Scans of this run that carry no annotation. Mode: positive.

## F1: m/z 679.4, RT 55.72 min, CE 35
strong (>30%): 522.1 629.1 647.2 661.1
medium (5-30%): 357.2 359.3 431.3 439.2 441.2 457.1 464.2 485.0 503.0 597.0 615.1 643.1
weak (<5%): 303.2 319.3 423.3 490.2 508.3 632.8 633.8

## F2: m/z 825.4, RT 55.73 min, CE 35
strong (>30%): 416.1 529.4 569.4 585.2 631.4 649.3 663.5 753.6 775.2 779.7 793.2 807.3 808.3
medium (5-30%): 418.3 485.1 733.5 806.7

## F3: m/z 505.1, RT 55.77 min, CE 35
strong (>30%): 329.1

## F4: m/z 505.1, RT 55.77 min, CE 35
strong (>30%): 329.2 330.1

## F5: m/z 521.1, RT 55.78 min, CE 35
strong (>30%): 345.1 359.1

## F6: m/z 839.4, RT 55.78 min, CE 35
strong (>30%): 542.7 599.9 631.4 662.9 674.1 676.6 692.4 709.4 716.5 789.2 807.2 820.8 821.5
medium (5-30%): 309.5 320.2 325.0 373.4 423.0 451.4 494.3 556.2 563.1 565.4 639.5 641.1 661.9 663.6 673.3 757.4 759.6 795.4 822.7

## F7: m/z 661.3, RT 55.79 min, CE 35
strong (>30%): 505.2 507.3 630.3 644.1
medium (5-30%): 473.3 504.4 506.2 509.3 522.3 523.3 538.3 539.2 612.2 618.1 629.5
weak (<5%): 355.1 414.4 461.3 561.4 564.2 614.2 616.1 617.3 626.3

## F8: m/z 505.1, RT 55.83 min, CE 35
strong (>30%): 329.1

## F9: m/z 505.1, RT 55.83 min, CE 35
strong (>30%): 329.1 330.1

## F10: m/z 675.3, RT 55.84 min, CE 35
strong (>30%): 657.2
medium (5-30%): 492.3 639.3
weak (<5%): 625.3 643.2

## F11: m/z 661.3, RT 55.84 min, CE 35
strong (>30%): 505.2 507.2 523.2 630.2 644.1
medium (5-30%): 491.3 504.2 506.2 509.2 522.2 538.1 539.2 612.1 612.7 618.4 626.3
weak (<5%): 414.4 461.5 489.8 508.0 521.4

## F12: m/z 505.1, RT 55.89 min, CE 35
strong (>30%): 329.1 330.1

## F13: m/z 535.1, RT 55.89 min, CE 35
strong (>30%): 359.1

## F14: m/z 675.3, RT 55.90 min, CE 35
strong (>30%): 657.2
medium (5-30%): 492.3 639.3
weak (<5%): 625.2

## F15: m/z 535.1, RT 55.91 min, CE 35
strong (>30%): 359.1 360.1

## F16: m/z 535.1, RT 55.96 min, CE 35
strong (>30%): 359.1

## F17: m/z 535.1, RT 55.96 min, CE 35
strong (>30%): 359.1 360.1

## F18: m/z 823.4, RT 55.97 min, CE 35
strong (>30%): 647.3 660.3 779.1 791.2 801.0 805.1
medium (5-30%): 245.2 347.2 363.4 373.2 405.2 423.5 496.4 523.1 549.5 561.9 593.0 607.1 673.0 691.2 701.2 703.6 762.5 773.5 792.6

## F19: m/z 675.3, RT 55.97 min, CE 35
strong (>30%): 657.2
medium (5-30%): 492.2 639.2
weak (<5%): 625.2

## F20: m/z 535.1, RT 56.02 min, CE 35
strong (>30%): 359.0

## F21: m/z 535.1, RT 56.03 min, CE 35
strong (>30%): 359.1 360.1

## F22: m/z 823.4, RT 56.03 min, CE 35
strong (>30%): 661.4 792.3 794.1 805.4 806.4
medium (5-30%): 499.5 527.3 660.5 823.6

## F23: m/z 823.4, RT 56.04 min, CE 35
strong (>30%): 648.3 662.2 748.1 777.8 792.1 806.3
medium (5-30%): 413.5 424.0 451.3 457.2 470.2 484.4 487.9 490.2 567.9 647.5 658.4 667.5 684.5 701.9 702.5 703.9 726.2 730.2 734.1 756.6 760.3 762.3 763.1 774.6 779.9 787.4 791.2 795.4 803.6 805.1

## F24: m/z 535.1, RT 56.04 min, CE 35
strong (>30%): 359.1 360.1 361.1

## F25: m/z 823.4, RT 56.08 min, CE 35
strong (>30%): 369.4 618.8 654.3 658.5 804.8 823.6
medium (5-30%): 309.4 661.2 806.3

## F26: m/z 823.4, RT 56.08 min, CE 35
strong (>30%): 661.7 747.8 778.0 792.3 801.6 823.6
medium (5-30%): 391.4 395.5 406.2 427.2 442.1 452.3 522.2 530.0 596.4 634.3 641.6 662.6 683.3 697.4 702.3 712.1 730.1 731.0 737.7 743.1 754.1 760.3 762.2 770.5 779.3 788.3 799.6 806.2 807.1 808.3

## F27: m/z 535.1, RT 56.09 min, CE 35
strong (>30%): 359.1 360.1 361.1

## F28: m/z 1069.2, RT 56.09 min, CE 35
strong (>30%): 462.3 581.5 787.9 835.4 863.2 893.2 906.6 946.3 1051.7

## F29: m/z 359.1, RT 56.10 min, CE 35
strong (>30%): 344.0
medium (5-30%): 345.1

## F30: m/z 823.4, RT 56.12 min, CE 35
strong (>30%): 662.1 730.0 748.1 778.1 792.3 805.6 806.3 813.5
medium (5-30%): 292.1 377.3 378.5 390.6 424.6 433.4 442.4 452.5 488.3 496.4 572.8 622.4 628.3 634.2 644.8 648.3 656.7 661.2 670.5 704.3 714.4 730.8 734.5 742.3 747.0 760.0 776.9 804.2

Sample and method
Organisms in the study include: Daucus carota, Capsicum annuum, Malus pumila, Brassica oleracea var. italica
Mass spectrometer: LTQ-FT (Thermo Fisher Scientific)
Sample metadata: organism: Spinacia oleracea; isolate: KDRI2022_SE62_KP013; tissue: shoot
Title: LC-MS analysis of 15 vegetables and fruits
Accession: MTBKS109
